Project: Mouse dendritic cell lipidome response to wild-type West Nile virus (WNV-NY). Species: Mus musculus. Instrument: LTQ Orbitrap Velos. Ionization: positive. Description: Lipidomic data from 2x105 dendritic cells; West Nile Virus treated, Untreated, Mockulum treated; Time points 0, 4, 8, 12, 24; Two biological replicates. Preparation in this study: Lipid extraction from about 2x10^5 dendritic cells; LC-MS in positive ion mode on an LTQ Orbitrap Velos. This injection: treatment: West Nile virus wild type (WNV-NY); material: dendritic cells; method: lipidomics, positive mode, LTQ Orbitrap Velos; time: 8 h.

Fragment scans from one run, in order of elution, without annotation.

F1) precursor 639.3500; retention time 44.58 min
strong (>30%): 583.3121 622.4763
medium (5-30%): 311.3179 331.1792 433.2281 555.1437 575.8862 579.2578 582.3789 594.7317 603.2524 608.7124 617.1058 621.4891

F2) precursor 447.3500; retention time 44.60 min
strong (>30%): 99.0838 141.0484 289.1431 335.2766 431.1033
medium (5-30%): 149.1208 167.0980 279.1134 307.2416 343.1869 387.3576 402.3796 429.4701 438.4388

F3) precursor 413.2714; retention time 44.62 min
strong (>30%): 301.1386 395.3505
medium (5-30%): 269.3010 273.2673 283.1996 313.1647 329.3812 340.3734 341.1960 370.1410 396.3511 404.3143 405.2876 409.1103

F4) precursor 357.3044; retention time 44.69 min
strong (>30%): 115.1165 245.2357 268.8800 339.2000
medium (5-30%): 191.0788 267.1085 283.2550 297.3011 299.2860 301.2698 312.2722 322.2456 325.3814 340.2151

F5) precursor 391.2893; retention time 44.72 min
strong (>30%): 113.0509 148.9858 279.1143
medium (5-30%): 141.1469 166.9805 233.0713 247.1969 261.0085 289.1846
weak (<5%): 127.0626 251.1575 307.2759 373.2475 374.2020

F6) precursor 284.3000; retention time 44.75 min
strong (>30%): 158.1764 249.2256 256.2301 266.2771 267.2805
medium (5-30%): 130.0931 167.1935 170.1671 172.1257 186.1654 187.0017 193.1872 223.1021 239.2501

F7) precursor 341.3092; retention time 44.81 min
strong (>30%): 95.0746 97.1243 267.2547 285.2518
medium (5-30%): 81.0574 109.0667 111.1220 123.0208 125.1381 137.1633 151.1689 165.1940 249.3094 323.3998

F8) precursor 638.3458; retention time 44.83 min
strong (>30%): 582.2523
medium (5-30%): 393.0920 394.0929 526.1886 581.2504
weak (<5%): 133.0851 172.9422 210.8395 236.0800 271.0509 295.6960 525.1882 547.5064 607.0095

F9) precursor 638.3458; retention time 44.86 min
strong (>30%): 582.3078 621.3753
medium (5-30%): 581.3098 620.4893
weak (<5%): 295.3053 503.3395 526.1823 527.0225 583.3826 593.4786 603.0982 619.6876 622.2864 629.3112

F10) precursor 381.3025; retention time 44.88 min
strong (>30%): 363.3023
medium (5-30%): 207.1412 217.0849 219.1797 295.2250 322.2346 323.2871 324.3396 325.1569 335.1860 336.2331 339.3107 362.3293 364.2694

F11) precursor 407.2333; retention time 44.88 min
strong (>30%): 111.1181 136.9739 182.9800
medium (5-30%): 108.9786 164.9693 295.1052
weak (<5%): 92.9837 95.0509 106.9631 186.1796 189.0221 213.0506 249.0988 313.1108

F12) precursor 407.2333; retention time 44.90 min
strong (>30%): 295.0394
medium (5-30%): 111.0736 182.9218 277.0056
weak (<5%): 136.9625 164.9431 167.0015 249.0755 295.7455 389.3474

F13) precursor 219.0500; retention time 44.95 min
strong (>30%): 141.0019 219.0497
medium (5-30%): 95.0502 105.0459

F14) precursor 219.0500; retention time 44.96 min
strong (>30%): 140.9762
medium (5-30%): 121.1388 145.1759 149.0661 157.0723 162.1887 163.0840 178.1577 201.1648
weak (<5%): 80.9881 135.1790 159.1791 181.0181 191.1250

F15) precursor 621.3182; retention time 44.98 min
strong (>30%): 509.1909 621.3174
medium (5-30%): 215.1456 223.0546 271.2090 279.1177 335.1810 433.1591 453.1281 565.2547
weak (<5%): 159.0824 213.1662 243.1770 377.0964

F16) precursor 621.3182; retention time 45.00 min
strong (>30%): 509.1716 565.2219
medium (5-30%): 241.1704 271.1832 279.0501 335.1190 433.1703
weak (<5%): 159.0064 215.0865 243.1337 377.1063 453.1035 509.8499 566.1793

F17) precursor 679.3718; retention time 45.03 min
strong (>30%): 367.1333 441.4832 455.6986 467.3376 529.4270 600.4150 605.4418 615.3530 621.5847 642.7336 643.6387 644.4465 661.7325 662.6014

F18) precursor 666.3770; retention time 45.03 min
strong (>30%): 509.1903 621.3166
medium (5-30%): 271.2085 279.1171 335.1808 453.1264 565.2542
weak (<5%): 215.1447 223.0543 241.1973 433.1587

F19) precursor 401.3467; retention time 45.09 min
strong (>30%): 365.3651 383.3774
medium (5-30%): 215.1828 271.2839
weak (<5%): 175.1523 207.1973 229.1506 231.2388 253.2051 312.3716 323.3749 341.2643 355.3904 384.0766

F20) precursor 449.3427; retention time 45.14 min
strong (>30%): 431.3639 440.1445
medium (5-30%): 142.1821 179.0661 181.9484 237.2395 294.3602 337.2869 363.9402 378.2046 389.3299 413.1085 432.2793 433.2408

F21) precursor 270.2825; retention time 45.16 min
strong (>30%): 158.1183 252.2067
medium (5-30%): 144.0878 147.1043 210.1935 224.2605 228.1370 235.2436 253.2011
weak (<5%): 211.1850 234.2521 237.2325 238.2411 242.9943

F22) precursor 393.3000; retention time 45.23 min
strong (>30%): 148.9839 150.0043 150.9895 154.9382 280.1338 281.1144 375.2725
medium (5-30%): 166.9437 169.0469 239.2071 262.2202 263.0961 279.1788 376.4142

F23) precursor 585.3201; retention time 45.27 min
strong (>30%): 195.0128 500.3503 525.3967 567.3320 568.0164 568.6382 576.1208
medium (5-30%): 342.0034 482.2964 501.0855 527.2360 540.9883 549.4440 576.7333

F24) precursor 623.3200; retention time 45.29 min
strong (>30%): 623.3230
medium (5-30%): 433.1566 434.1614 435.1643
weak (<5%): 117.0112 215.1460 271.2084 272.2122 273.2139 280.1206 336.1819 417.1610 510.1944 511.1997

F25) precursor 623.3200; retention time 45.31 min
strong (>30%): 417.2256 567.3019
medium (5-30%): 272.1976 273.2444 335.1766 337.2422 361.1519 433.3952 434.3332 435.2832 510.2834 511.2378 566.2898 605.3726

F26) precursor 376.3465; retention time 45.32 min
strong (>30%): 106.1428 111.1515 143.8694 202.1124 221.0282 243.1395 321.0311 345.3273

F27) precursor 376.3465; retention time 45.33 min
strong (>30%): 151.0833 152.0934 314.2918 321.0719 331.1019 358.3441 359.2180
medium (5-30%): 133.0369 259.0585 317.2845 319.1134 341.1418 344.1358 345.2871

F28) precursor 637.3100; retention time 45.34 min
strong (>30%): 525.1850 581.2486
medium (5-30%): 337.0266 393.0900 469.1214 637.3102
weak (<5%): 147.1183 189.1654 239.0488 295.1111

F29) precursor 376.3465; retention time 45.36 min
strong (>30%): 151.0995 314.2942 320.1753 331.3582 358.2266 359.4095
medium (5-30%): 133.0663 134.1439 152.1117 313.2092 319.0553 321.0635 341.1166 345.2490

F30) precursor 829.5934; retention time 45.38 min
strong (>30%): 219.2093 573.6458 630.8757 811.9429 812.6379 820.6342 826.5063
medium (5-30%): 442.1275 559.5596 586.6875 601.6785 700.9962 745.6831 801.3978

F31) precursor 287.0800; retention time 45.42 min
strong (>30%): 177.0694 287.0839
medium (5-30%): 98.9852 125.0011 160.9781 222.9706 224.9680 244.2657
weak (<5%): 97.0060 111.0221 162.9753 186.9949 245.2697

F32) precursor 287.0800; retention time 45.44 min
strong (>30%): 177.0766
medium (5-30%): 225.0323 231.2038 245.2533 269.2166 270.0363
weak (<5%): 161.0200 185.2270 187.0422 189.1182 190.1987 217.1581 243.0389 259.2688

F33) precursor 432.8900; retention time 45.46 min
strong (>30%): 320.9993 322.8734 415.3157
medium (5-30%): 208.9001 211.0540 279.1981 319.0252 345.0886 377.1644 414.2321 416.2711
weak (<5%): 313.3188 343.0722 375.1885

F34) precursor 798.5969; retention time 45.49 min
strong (>30%): 524.5671 553.6210 780.2847 781.3384
medium (5-30%): 413.3761 615.5338 618.0865 676.0751 682.3485 738.3529 741.5529 762.6791 763.7302 777.1152

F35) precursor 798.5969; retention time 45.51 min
strong (>30%): 524.6581 525.5739 552.7500 739.6227 778.1021 780.4592 781.5618 789.7861
medium (5-30%): 538.7073 553.6415 713.8811 738.4734 756.0907 782.4099

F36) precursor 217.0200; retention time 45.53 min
strong (>30%): 120.9335 199.1062
medium (5-30%): 115.1543 129.0555 133.0097 155.0762 157.0935 159.0454 160.9971 173.1018 175.1971 175.9508 185.0241 200.1347

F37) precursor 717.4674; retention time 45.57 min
strong (>30%): 644.5522 700.4709
medium (5-30%): 191.1458 532.1359 588.4737 643.8440 699.5850
weak (<5%): 410.2953 433.4107 461.0937 587.7426 632.8365 659.3535 698.7488

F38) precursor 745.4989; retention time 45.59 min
strong (>30%): 191.1586 410.2278 532.1527 588.3867 644.3354 700.3556
medium (5-30%): 466.2866 508.3855 515.4698 587.0573 614.2661 699.4037 727.6902 728.4579

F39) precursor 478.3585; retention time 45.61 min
strong (>30%): 391.4206 433.2761 441.9453 460.3590 461.4805
medium (5-30%): 225.0879 306.1882 313.3780 375.2103 410.3660 418.1524 419.2767 432.2055 433.9131

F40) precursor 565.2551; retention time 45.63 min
strong (>30%): 509.2425
medium (5-30%): 271.1399 279.1300 281.2706 335.2396 453.0753 547.7700 548.4538
weak (<5%): 179.0620 215.2104 377.1118 477.4148 505.4653 507.5015

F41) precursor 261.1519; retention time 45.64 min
strong (>30%): 109.1023 112.9190 116.8372 149.0249 158.8752 163.1498 195.9974 203.1107 211.1478

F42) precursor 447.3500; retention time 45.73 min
strong (>30%): 141.1487 289.1026 429.4287 431.1390
medium (5-30%): 85.1159 99.0329 149.0134 167.0056 181.0182 279.1517 290.1561 307.2119 335.2402 430.4151

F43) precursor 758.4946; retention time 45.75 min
strong (>30%): 281.0641 355.1976 429.1675 503.1066 740.4161
medium (5-30%): 183.9397 281.9782 341.0245 430.2240 504.4625 673.4387 722.2524 723.4524 741.1748

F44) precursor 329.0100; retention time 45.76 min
strong (>30%): 98.9852
medium (5-30%): 174.9938 176.9909 195.0379 268.2664
weak (<5%): 252.9997 268.9507 310.9988

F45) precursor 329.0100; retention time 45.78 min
strong (>30%): 250.9528 252.9729
medium (5-30%): 175.0337 176.9875 268.2608 311.2433
weak (<5%): 187.1233 254.0644 269.1176 297.1328 312.2393

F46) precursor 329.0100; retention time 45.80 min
strong (>30%): 250.9922 253.0030
medium (5-30%): 174.9438 268.3329 311.1582
weak (<5%): 99.0491 175.8247 177.0570 183.1035 195.1103 229.2406 255.3204 293.2087 319.7933

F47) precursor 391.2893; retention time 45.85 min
strong (>30%): 148.9818 279.1159
medium (5-30%): 71.0914 113.0999 166.9805 233.1281 261.1261 278.2899
weak (<5%): 141.1295 251.1502 260.2402 289.1301 373.4073 374.2218

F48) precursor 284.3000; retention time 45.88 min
strong (>30%): 158.0999 249.2283 256.3191 266.2003 267.2531
medium (5-30%): 126.9949 170.1184 187.0493 214.1902 223.0489 224.1845 238.1497 239.1434 247.2539

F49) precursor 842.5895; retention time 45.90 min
strong (>30%): 559.6500 571.5341 585.5936 586.5100 587.5050 599.5522 609.8581 765.4507 780.4989 783.1132 798.5103 807.9133 824.4783 825.4326

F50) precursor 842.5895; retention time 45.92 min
strong (>30%): 559.6101 571.7546 573.6001 585.5685 586.8029 587.5951 600.8383 613.6406 722.7711 778.3135 784.3510 824.1838 824.9640 834.1691

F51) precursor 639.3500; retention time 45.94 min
strong (>30%): 583.3484 621.6436 622.3875
medium (5-30%): 492.4913 510.5501 525.7884 558.9337 576.5297 581.4465 582.3701 604.4990 609.0261 620.5840
weak (<5%): 247.0248

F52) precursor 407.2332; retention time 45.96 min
strong (>30%): 111.1181 136.9741
medium (5-30%): 106.9637 108.9792 164.9687 182.9802
weak (<5%): 91.9716 130.1555 172.1433 179.8921 192.8637 358.0939

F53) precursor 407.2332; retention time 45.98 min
strong (>30%): 295.0746
medium (5-30%): 111.0755 182.9601 277.0132 389.3072
weak (<5%): 136.9913 164.9695 166.9331 185.1297 239.2032 249.1000 278.2874 347.2181

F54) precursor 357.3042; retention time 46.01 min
strong (>30%): 115.0376 245.1330 339.2976
medium (5-30%): 97.0449 113.1408 132.9952 208.9872 227.1111 269.1682 270.2736 298.6830 315.3094 340.3202 341.2530

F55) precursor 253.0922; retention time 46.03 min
strong (>30%): 175.0623 176.9245 193.0649 195.0238 211.0519 235.1371
medium (5-30%): 111.0905 151.1684 169.1185 171.1227 197.1884 217.2112 225.0929 236.1074

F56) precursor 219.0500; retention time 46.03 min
strong (>30%): 141.0020 219.0498
medium (5-30%): 95.0503 105.0460

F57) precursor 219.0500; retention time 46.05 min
strong (>30%): 141.0018
medium (5-30%): 107.1110 121.0405 161.1888 163.1208 173.0993 177.1892 177.9364 191.1355 201.1862
weak (<5%): 145.0480 149.0472 151.1101 158.9860

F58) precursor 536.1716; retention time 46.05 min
strong (>30%): 149.0464 281.0540 299.0648
medium (5-30%): 167.0571 221.0860 223.0657 225.0450 239.0973 344.9800 359.0311 415.0409
weak (<5%): 326.9687 341.0189 355.0747

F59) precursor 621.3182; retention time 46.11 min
strong (>30%): 509.1908 621.3169
medium (5-30%): 215.1455 223.0543 271.2086 279.1174 335.1806 433.1587 453.1278
weak (<5%): 159.0823 213.1660 243.1770 377.0957 565.2546

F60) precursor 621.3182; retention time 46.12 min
strong (>30%): 509.2006 565.2502
medium (5-30%): 241.1717 271.1959 279.0992 335.1408 433.1800
weak (<5%): 159.1037 215.0929 222.9962 243.2569 377.0963 453.1435 566.2038

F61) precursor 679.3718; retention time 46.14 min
strong (>30%): 619.7185 662.5793
medium (5-30%): 438.6809 447.2874 466.7762 491.4797 505.0305 506.4420 549.3490 605.5242 629.9447 635.3665 653.1353 661.8707

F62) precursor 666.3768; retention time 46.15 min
strong (>30%): 509.1905 621.3170
medium (5-30%): 271.2086 279.1176 335.1805 453.1274 565.2542
weak (<5%): 213.1666 215.1454 223.0543 433.1588

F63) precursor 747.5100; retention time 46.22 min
strong (>30%): 645.4570 646.4810 702.4275 729.1804 730.4720
medium (5-30%): 191.1340 491.2528 532.7283 533.3484 534.3866 590.2477 687.5344 703.4928 739.3176

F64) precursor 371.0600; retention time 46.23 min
strong (>30%): 195.0382
medium (5-30%): 116.9692 268.9526 310.9999 329.0107 371.0581
weak (<5%): 118.9849 159.0166 161.0322 192.8995 252.9576 295.0052 353.0476 355.0736

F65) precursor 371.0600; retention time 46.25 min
strong (>30%): 329.0164 355.1107
medium (5-30%): 129.0401 147.0919 195.0437 241.2028 259.1530 294.9930 311.0604 353.1161
weak (<5%): 203.1077 268.9991 313.2155 354.0956

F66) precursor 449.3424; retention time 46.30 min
strong (>30%): 431.2408
medium (5-30%): 165.1050 178.9851 197.1626 290.3133 337.2786 363.2765 389.4196 391.2443 393.3105 405.2554 413.4719 432.3168 433.1231

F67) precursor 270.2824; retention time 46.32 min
strong (>30%): 158.1779 252.2677
medium (5-30%): 212.2217 228.1098 242.1374 253.2580
weak (<5%): 151.1566 168.1788 202.2071 210.0827 223.1866 227.2370 234.2858 238.2832

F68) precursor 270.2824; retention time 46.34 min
strong (>30%): 158.1452 252.2280
medium (5-30%): 215.2191 228.2191 253.3093 262.9259
weak (<5%): 136.1772 141.1598 142.1219 181.2255 209.1268 212.2213 217.0311 230.2064

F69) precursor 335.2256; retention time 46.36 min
strong (>30%): 204.9930 223.0917 243.2242 279.1349 317.2544
medium (5-30%): 113.1089 148.9875 195.0693 233.0549 251.2597 275.2812 289.3121 291.3281 318.0795

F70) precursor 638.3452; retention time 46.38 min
strong (>30%): 582.2522
medium (5-30%): 311.2976 393.0922 394.0938 525.1844 526.1887 581.2495
weak (<5%): 123.0813 147.1172 337.0271 542.4063 553.0566

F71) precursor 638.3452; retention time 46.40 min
strong (>30%): 582.2700 621.4479
medium (5-30%): 311.3239 526.3367 581.2776 620.3998
weak (<5%): 331.3480 525.3950 569.4287 575.5223 583.1710 593.6204 603.4249 629.6982

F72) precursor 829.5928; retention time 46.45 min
strong (>30%): 219.0992 573.5479
medium (5-30%): 545.0981 551.4130 559.5190 571.5616 572.6119 586.8383 587.8136 683.3702 769.5726 771.5261 811.4747 812.5065

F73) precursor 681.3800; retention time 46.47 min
strong (>30%): 549.3860 621.6622 622.3475 628.3267 661.7880 663.5207 664.5718
medium (5-30%): 345.7728 353.3198 369.1489 423.2541 524.3531 546.8610 646.3647

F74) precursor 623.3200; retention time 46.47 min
strong (>30%): 434.1616 435.1634 623.3231
medium (5-30%): 117.0111 147.1183 148.1215 189.1651 244.9994 246.0035 272.2128 377.0907 378.0977 379.0992 433.1582

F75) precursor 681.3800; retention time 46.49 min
strong (>30%): 397.3352 530.3636 553.4397 586.3011 621.4930 622.3931 628.3136 646.4943 663.4329
medium (5-30%): 369.3022 455.8000 596.5020 608.6926 673.0159

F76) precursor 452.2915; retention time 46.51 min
strong (>30%): 397.0867 407.2681 434.3322 435.3704
medium (5-30%): 223.0703 241.1548 246.1272 279.0321 318.2653 396.2863 433.3329 435.9933 444.0020
weak (<5%): 323.1974

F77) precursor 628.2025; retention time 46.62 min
strong (>30%): 570.4857 593.5273 610.5502 611.5532
medium (5-30%): 222.9733 341.3321 347.1780 355.0860 371.0621 428.1656 547.5335 564.4983 583.0555 609.6400

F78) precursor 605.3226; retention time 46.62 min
strong (>30%): 215.1454 223.0540 271.2084 279.1171 335.1801
medium (5-30%): 121.1028 159.0823 193.0428 213.1659 243.1764 297.1278 343.0874 361.1012 605.3223

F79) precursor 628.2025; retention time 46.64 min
strong (>30%): 371.2413 453.3040 609.6099 610.6279 611.5610
medium (5-30%): 355.2954 414.9697 445.2370 498.4094 543.3104 547.6293 568.4583 569.7983 593.1232

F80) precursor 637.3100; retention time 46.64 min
strong (>30%): 581.2488 637.3117
medium (5-30%): 393.0904 525.1854
weak (<5%): 329.2476 330.2507 337.0256

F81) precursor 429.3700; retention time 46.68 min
strong (>30%): 98.9852 208.9552 317.0882 341.0212 359.0318
medium (5-30%): 149.0465 167.0569 318.9256
weak (<5%): 106.9706 117.8375 278.1477 363.9510 406.3787 407.0840

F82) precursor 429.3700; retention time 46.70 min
strong (>30%): 318.8542 340.9837
medium (5-30%): 208.9951 317.1075 319.9509 342.0959 411.3843 412.4175
weak (<5%): 297.3146 311.2407 369.3506 384.7151 387.4046 413.1465

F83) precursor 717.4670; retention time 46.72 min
strong (>30%): 700.5803
medium (5-30%): 191.1795 644.4130 699.7155
weak (<5%): 241.2611 329.0318 397.2343 512.4915 532.1646 656.0131 664.5596 673.6718 686.9301 708.4094

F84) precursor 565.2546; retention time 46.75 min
strong (>30%): 509.1931
medium (5-30%): 271.3020 281.2726 335.2585 453.1175 547.6011 548.3929 556.0592
weak (<5%): 159.0388 179.0384 215.1200 279.0959 299.3394 510.3174

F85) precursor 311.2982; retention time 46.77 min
strong (>30%): 239.1779 257.1942
medium (5-30%): 125.1657 137.0483 221.1504 293.2335 294.3260
weak (<5%): 111.1274 123.1172 151.1113 165.1813 251.2024 275.3018 276.3070

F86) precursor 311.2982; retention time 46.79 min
strong (>30%): 239.1833 257.2411
medium (5-30%): 137.0951 237.2511 293.2057 294.2570
weak (<5%): 97.1168 111.0478 125.1640 139.0641 151.1544 219.2036 253.1772 275.2396

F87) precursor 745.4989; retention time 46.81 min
strong (>30%): 191.2434 588.1959 644.4603 660.5939 700.5598 727.5288
medium (5-30%): 479.4460 629.3655 650.1343 687.5009 699.7626 710.7501 728.6334 735.9034

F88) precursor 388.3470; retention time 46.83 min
strong (>30%): 91.9723 133.0875 152.0005 184.8103 184.8203 191.0040 220.7491 273.2021 311.8078 312.0893 371.2325 372.2448 373.4278

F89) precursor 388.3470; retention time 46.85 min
strong (>30%): 371.2368
medium (5-30%): 297.1236 328.2185 342.3736 343.2043 346.1860 347.2263 370.2017 380.3414
weak (<5%): 163.0376 315.3521 327.2744 329.1205 333.3169

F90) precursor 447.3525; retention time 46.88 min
strong (>30%): 141.0554 289.0875 307.1705
medium (5-30%): 99.0732 149.0132 288.1266 335.1704 402.3616 429.4366 430.4193 431.2236
weak (<5%): 279.1942 387.2251 438.6679

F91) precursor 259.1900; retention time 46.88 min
strong (>30%): 114.9145 156.9619 217.0201
medium (5-30%): 97.8875 109.1364 153.0996 161.9940 175.1111
